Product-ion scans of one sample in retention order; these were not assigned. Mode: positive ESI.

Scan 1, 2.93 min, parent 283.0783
97.074 26%, 98.061 68%, 99.088 35%, 100.085 32%, 109.047 36%, 109.964 8%, 110.021 43%, 112.083 20%, 112.978 7%, 119.062 28%, 125.063 35%, 126.050 31%, 126.128 12%, 127.082 74%, 127.155 13%, 128.090 16%, 136.058 30%, 155.080 4%, 156.083 41%, 163.931 11%, 265.101 20%, 267.095 29%, 283.081 100%

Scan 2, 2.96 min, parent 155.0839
94.058 5%, 97.997 2%, 98.064 9%, 98.126 3%, 99.087 74%, 101.094 4%, 111.026 8%, 113.034 14%, 127.017 3%, 127.088 100%

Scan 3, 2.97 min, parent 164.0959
92.024 10%, 93.030 36%, 94.033 85%, 95.043 36%, 104.986 4%, 105.066 27%, 106.068 10%, 107.033 31%, 108.051 33%, 109.038 10%, 110.066 10%, 119.034 59%, 120.044 100%, 120.152 1%, 121.051 58%, 121.865 3%, 122.052 34%, 123.065 13%, 124.062 10%, 124.944 6%, 125.066 10%, 129.113 2%, 136.042 10%, 147.095 9%, 148.066 13%, 149.069 27%, 152.027 9%, 153.038 10%, 162.038 7%, 162.100 10%, 164.098 54%

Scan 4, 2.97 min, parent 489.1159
94.023 4%, 95.055 5%, 109.963 4%, 110.087 4%, 125.073 5%, 130.066 5%, 139.047 4%, 139.971 6%, 151.109 4%, 269.079 4%, 279.018 4%, 280.087 6%, 288.002 4%, 317.042 5%, 320.003 5%, 321.008 4%, 333.006 6%, 334.065 4%, 335.034 21%, 352.083 4%, 353.053 100%, 354.053 10%, 364.051 5%, 365.052 32%, 366.060 11%, 374.083 4%, 376.073 31%, 377.064 11%, 380.057 4%, 381.081 16%, 382.121 5%, 383.061 4%, 404.095 9%, 406.088 10%, 425.129 4%, 444.272 4%

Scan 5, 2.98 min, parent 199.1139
86.052 16%, 95.939 10%, 96.965 2%, 97.070 58%, 97.864 4%, 98.044 25%, 99.089 20%, 100.075 23%, 103.124 4%, 105.063 17%, 108.037 14%, 108.104 24%, 109.060 23%, 112.030 6%, 114.089 19%, 125.070 100%, 126.076 20%, 127.082 26%, 128.063 19%, 128.135 12%, 130.064 54%, 153.119 26%, 154.113 23%

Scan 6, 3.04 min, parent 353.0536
95.065 23%, 96.056 22%, 100.061 21%, 106.034 27%, 108.056 23%, 110.024 29%, 110.089 18%, 112.076 22%, 113.037 30%, 114.086 24%, 118.059 14%, 120.043 16%, 121.040 19%, 123.105 29%, 125.098 16%, 127.052 100%, 128.068 20%, 129.955 18%, 151.090 9%, 164.094 39%, 268.041 18%, 269.261 20%, 271.985 12%, 286.040 22%, 294.047 19%, 299.904 13%, 301.090 32%, 324.081 12%, 325.016 26%, 329.063 19%, 333.058 13%, 335.247 8%, 335.779 6%, 336.065 19%, 336.237 21%, 351.094 21%

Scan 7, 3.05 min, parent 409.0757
94.031 7%, 95.054 6%, 105.068 9%, 107.056 7%, 118.055 9%, 120.038 19%, 121.049 23%, 122.063 8%, 125.072 16%, 134.975 7%, 137.076 7%, 146.970 7%, 149.071 9%, 164.098 100%, 165.098 15%, 262.136 7%, 264.059 8%, 267.082 21%, 273.014 11%, 283.085 8%, 296.038 20%, 297.026 9%, 312.052 7%, 317.035 7%, 325.050 7%, 337.054 7%, 345.047 7%, 355.230 7%, 362.102 7%, 365.234 8%, 379.265 6%, 381.089 51%, 382.098 6%, 404.096 8%, 405.107 6%, 407.236 7%

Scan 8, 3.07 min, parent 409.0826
96.052 5%, 99.087 4%, 105.974 5%, 106.042 5%, 109.049 5%, 110.082 4%, 120.041 15%, 121.046 14%, 122.058 7%, 125.070 5%, 131.979 6%, 162.084 4%, 164.091 100%, 165.086 5%, 255.011 4%, 255.996 5%, 258.113 5%, 265.078 6%, 267.079 31%, 268.053 7%, 274.013 4%, 296.041 10%, 297.035 5%, 301.111 6%, 306.100 4%, 318.166 4%, 319.019 4%, 334.182 4%, 337.052 4%, 357.035 4%, 363.083 7%, 364.090 5%, 369.097 5%, 372.147 5%, 381.076 23%, 382.110 4%

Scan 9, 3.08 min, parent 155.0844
85.036 19%, 98.054 37%, 98.977 8%, 99.090 66%, 107.065 10%, 108.057 16%, 109.033 6%, 109.095 6%, 110.058 22%, 112.070 14%, 127.084 48%, 128.085 12%, 155.081 100%

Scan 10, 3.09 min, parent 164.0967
91.867 2%, 92.021 7%, 92.973 2%, 93.028 13%, 93.974 3%, 94.036 30%, 95.045 5%, 96.050 18%, 105.051 10%, 106.033 3%, 107.040 22%, 108.043 38%, 109.029 5%, 110.068 2%, 111.038 3%, 119.033 23%, 120.040 94%, 120.153 2%, 121.049 100%, 122.057 25%, 123.071 14%, 124.061 5%, 125.009 3%, 135.067 4%, 136.042 3%, 137.020 3%, 137.081 2%, 145.070 2%, 148.065 7%, 149.067 10%, 150.135 3%, 152.029 8%, 155.057 3%, 158.887 3%, 162.071 2%, 164.096 79%

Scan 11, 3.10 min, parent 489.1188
96.038 3%, 97.028 3%, 98.077 3%, 109.076 5%, 113.033 7%, 125.068 6%, 152.053 3%, 152.966 3%, 205.010 3%, 267.079 11%, 272.083 3%, 292.261 3%, 300.999 3%, 306.028 3%, 315.131 3%, 333.014 3%, 334.072 3%, 335.044 20%, 336.991 3%, 346.023 3%, 351.077 3%, 352.045 4%, 353.053 100%, 354.054 12%, 355.067 6%, 363.077 5%, 364.023 4%, 374.077 3%, 375.027 4%, 376.065 22%, 377.062 4%, 381.075 14%, 394.088 4%, 396.077 3%, 406.055 3%, 421.046 3%

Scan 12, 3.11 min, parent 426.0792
99.089 68%, 123.064 63%, 127.047 49%, 139.056 53%, 147.108 38%, 155.094 52%, 158.018 38%, 163.107 48%, 164.093 93%, 165.097 66%, 251.069 100%, 253.001 57%, 267.082 43%, 269.996 38%, 271.056 41%, 273.009 48%, 280.226 35%, 283.048 65%, 286.032 40%, 286.994 45%, 290.022 68%, 292.035 45%, 294.985 36%, 297.053 35%, 298.014 39%, 299.929 37%, 304.031 52%, 316.014 43%, 334.049 55%, 338.089 34%, 341.065 66%, 346.145 50%, 363.188 45%, 380.214 38%, 396.058 64%, 397.186 58%

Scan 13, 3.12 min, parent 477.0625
95.016 16%, 96.033 14%, 97.971 19%, 107.042 16%, 110.073 28%, 113.038 19%, 124.068 18%, 128.987 15%, 181.005 19%, 252.052 18%, 258.022 14%, 266.043 16%, 267.085 39%, 278.098 17%, 282.218 15%, 283.067 15%, 284.056 15%, 299.074 15%, 305.017 16%, 306.167 15%, 315.083 29%, 318.204 18%, 332.112 26%, 333.085 24%, 341.002 20%, 345.041 17%, 354.134 17%, 363.064 28%, 366.159 14%, 367.208 15%, 381.076 100%, 382.106 20%, 385.128 18%, 386.300 15%, 404.091 28%, 475.349 15%

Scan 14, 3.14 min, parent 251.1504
91.051 6%, 93.041 52%, 94.053 6%, 95.056 17%, 96.063 10%, 98.056 3%, 103.050 8%, 105.068 4%, 108.043 5%, 109.059 19%, 109.967 3%, 110.067 100%, 111.073 19%, 113.049 3%, 119.056 7%, 120.052 11%, 121.049 17%, 122.071 4%, 122.164 1%, 124.063 5%, 127.053 8%, 135.861 4%, 146.064 4%, 147.135 3%, 164.082 3%, 166.065 2%, 183.117 6%, 249.129 6%, 251.149 35%

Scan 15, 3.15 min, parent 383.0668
98.052 12%, 99.087 20%, 100.102 15%, 108.054 11%, 113.066 19%, 113.955 11%, 114.124 15%, 115.118 12%, 120.044 55%, 127.087 18%, 128.091 12%, 146.056 13%, 152.066 18%, 155.087 100%, 165.133 16%, 167.025 13%, 240.087 18%, 255.115 14%, 265.203 13%, 268.099 13%, 269.012 17%, 270.926 15%, 284.062 14%, 293.039 13%, 297.024 17%, 312.076 12%, 313.061 11%, 319.247 17%, 325.118 12%, 331.084 14%, 339.035 13%, 346.040 11%, 354.064 18%, 376.082 15%, 381.071 16%, 381.346 12%

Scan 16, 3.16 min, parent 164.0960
93.029 24%, 94.035 40%, 95.053 6%, 96.050 10%, 97.999 2%, 103.058 3%, 104.043 3%, 105.030 13%, 107.036 25%, 108.044 37%, 109.035 7%, 109.900 1%, 110.068 6%, 112.047 3%, 113.955 3%, 119.036 29%, 119.971 1%, 120.041 72%, 121.049 100%, 122.059 37%, 123.065 27%, 124.060 3%, 132.050 3%, 133.043 2%, 134.959 1%, 135.072 2%, 148.083 2%, 149.065 9%, 152.039 7%, 154.041 3%, 161.831 1%, 164.092 88%

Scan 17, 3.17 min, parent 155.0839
92.975 9%, 97.065 15%, 98.060 41%, 99.089 47%, 99.934 16%, 100.086 19%, 107.076 13%, 113.052 9%, 114.043 16%, 127.086 100%, 128.077 15%

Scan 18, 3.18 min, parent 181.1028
91.060 45%, 95.061 100%, 95.987 46%, 99.041 40%, 103.970 37%, 109.099 40%, 110.067 14%, 112.108 36%, 113.969 19%, 125.858 30%, 134.094 43%, 137.018 25%

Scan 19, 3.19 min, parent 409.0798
94.039 5%, 96.049 4%, 107.044 2%, 108.052 8%, 109.052 2%, 120.044 6%, 121.048 22%, 122.056 3%, 123.061 12%, 135.066 2%, 137.079 3%, 139.027 2%, 149.067 2%, 154.107 2%, 155.001 2%, 164.093 100%, 165.105 5%, 167.027 2%, 245.109 2%, 246.910 2%, 255.000 3%, 261.068 2%, 265.105 3%, 267.073 15%, 294.034 3%, 296.039 4%, 297.007 2%, 320.076 2%, 337.160 2%, 340.982 2%, 353.283 2%, 363.078 4%, 379.085 4%, 381.083 20%, 385.130 2%, 404.105 9%

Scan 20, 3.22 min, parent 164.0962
92.018 2%, 93.032 12%, 94.037 35%, 95.047 5%, 96.051 10%, 96.881 2%, 97.999 2%, 100.068 3%, 105.034 7%, 106.044 10%, 107.034 30%, 107.123 2%, 108.052 36%, 109.032 6%, 110.057 2%, 118.041 2%, 119.036 29%, 120.040 96%, 121.050 76%, 121.985 2%, 122.058 34%, 123.066 30%, 124.070 5%, 128.066 1%, 133.051 1%, 134.090 2%, 137.083 7%, 145.037 2%, 146.984 3%, 148.072 4%, 149.070 19%, 150.070 3%, 152.033 8%, 160.053 4%, 162.079 10%, 164.093 100%

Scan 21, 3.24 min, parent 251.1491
91.048 5%, 92.971 1%, 93.041 24%, 94.043 2%, 95.053 6%, 103.058 4%, 107.057 7%, 108.044 3%, 109.057 3%, 109.939 1%, 109.999 2%, 110.069 100%, 111.074 22%, 113.024 3%, 120.031 2%, 122.074 3%, 123.055 1%, 134.074 4%, 144.065 3%, 160.082 3%, 163.150 4%, 178.132 3%, 189.106 3%, 205.019 3%, 234.146 2%, 251.147 23%

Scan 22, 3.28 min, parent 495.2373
93.038 6%, 95.062 7%, 110.069 100%, 121.033 4%, 123.051 5%, 151.077 5%, 162.964 5%, 251.150 13%, 253.151 6%, 267.080 10%, 269.067 5%, 272.085 4%, 278.129 9%, 280.100 4%, 281.076 5%, 283.099 4%, 298.077 4%, 299.261 4%, 303.098 5%, 305.075 6%, 315.031 5%, 317.012 9%, 323.111 5%, 325.321 4%, 330.066 4%, 333.170 4%, 345.046 4%, 349.092 4%, 351.977 4%, 369.011 6%, 370.973 4%, 396.982 4%, 410.135 4%, 452.068 8%, 469.240 5%, 479.221 4%

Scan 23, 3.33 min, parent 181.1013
86.054 16%, 91.036 36%, 97.073 34%, 102.953 27%, 105.039 72%, 106.008 7%, 109.083 31%, 112.016 100%, 119.058 16%, 121.058 93%, 123.087 30%, 140.042 20%, 166.182 7%

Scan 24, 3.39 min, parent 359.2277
99.083 8%, 100.073 9%, 108.078 11%, 109.100 13%, 110.074 9%, 130.055 11%, 130.995 8%, 154.084 19%, 260.978 6%, 271.134 8%, 272.106 6%, 272.987 10%, 295.078 9%, 296.078 11%, 303.030 7%, 313.097 8%, 315.075 17%, 317.003 7%, 321.108 12%, 321.835 4%, 325.178 6%, 325.856 3%, 330.247 9%, 331.065 5%, 333.070 6%, 334.028 3%, 338.092 8%, 340.227 9%, 341.211 15%, 341.713 3%, 342.104 7%, 342.208 12%, 343.200 16%, 357.181 4%, 359.226 100%

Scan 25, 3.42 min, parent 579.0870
107.043 7%, 181.104 7%, 188.004 7%, 253.065 7%, 269.060 7%, 271.986 7%, 286.000 7%, 291.090 7%, 298.986 7%, 300.020 8%, 317.030 18%, 319.047 7%, 321.192 7%, 332.993 10%, 333.158 13%, 334.992 100%, 335.142 15%, 336.977 14%, 337.146 12%, 340.038 11%, 352.997 16%, 362.089 7%, 376.012 11%, 377.016 9%, 380.079 11%, 395.995 7%, 399.928 7%, 419.058 8%, 424.138 7%, 437.078 8%, 451.113 7%, 488.204 8%, 543.106 14%, 544.118 13%, 545.088 14%, 576.119 7%

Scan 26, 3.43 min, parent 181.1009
94.059 65%, 97.964 56%, 98.062 25%, 101.081 19%, 102.045 34%, 107.067 29%, 108.057 19%, 109.070 100%, 111.965 33%, 112.013 32%, 113.050 46%, 114.034 12%, 120.033 39%, 121.080 35%, 123.084 34%, 125.067 81%, 126.072 29%, 128.940 44%, 137.077 28%, 148.091 24%, 152.114 44%, 153.128 33%

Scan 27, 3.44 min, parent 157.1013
102.040 52%, 103.047 15%, 105.066 21%, 111.063 19%, 115.057 37%, 116.055 10%, 117.056 33%, 129.093 35%, 130.064 100%, 143.071 13%, 143.162 6%

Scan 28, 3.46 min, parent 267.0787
66.924 8%, 91.051 26%, 98.063 62%, 103.064 33%, 104.052 30%, 107.044 100%, 113.087 6%, 115.058 29%, 119.042 49%, 120.045 29%, 121.964 29%, 122.074 32%, 124.078 18%, 134.049 12%, 135.975 14%, 136.062 14%, 136.950 8%, 137.071 23%, 143.844 4%, 148.080 37%, 158.060 21%, 173.910 5%, 190.095 27%, 224.751 11%, 250.083 25%, 265.135 46%

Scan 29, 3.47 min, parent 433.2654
100.081 6%, 108.080 4%, 113.071 5%, 117.055 3%, 125.072 15%, 127.039 6%, 129.940 4%, 130.068 4%, 146.053 3%, 154.086 13%, 181.105 7%, 242.088 3%, 251.062 4%, 262.175 16%, 265.134 14%, 266.825 3%, 270.089 3%, 274.148 6%, 279.051 5%, 280.072 4%, 287.168 7%, 301.026 4%, 324.061 3%, 334.998 4%, 336.732 3%, 338.367 6%, 338.966 3%, 346.085 5%, 352.091 5%, 371.094 5%, 389.199 3%, 390.047 6%, 401.122 5%, 404.127 4%, 413.262 5%, 433.269 100%

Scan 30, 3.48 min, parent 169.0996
96.076 20%, 98.055 100%, 99.049 27%, 100.032 6%, 107.079 13%, 109.073 18%, 111.052 20%, 113.094 24%, 140.094 15%, 152.080 19%

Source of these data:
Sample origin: Bacteria (unidentified marine isolate)
Acquired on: micrOTOF-Q II
Study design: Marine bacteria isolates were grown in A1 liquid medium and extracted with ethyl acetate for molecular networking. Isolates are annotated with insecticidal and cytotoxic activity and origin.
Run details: extract: ethyl acetate; insecticidal activity class: C; material: bacterial culture extract; method: C18 reverse phase, ESI positive, micrOTOF-Q II; medium: A1 liquid medium
Dataset: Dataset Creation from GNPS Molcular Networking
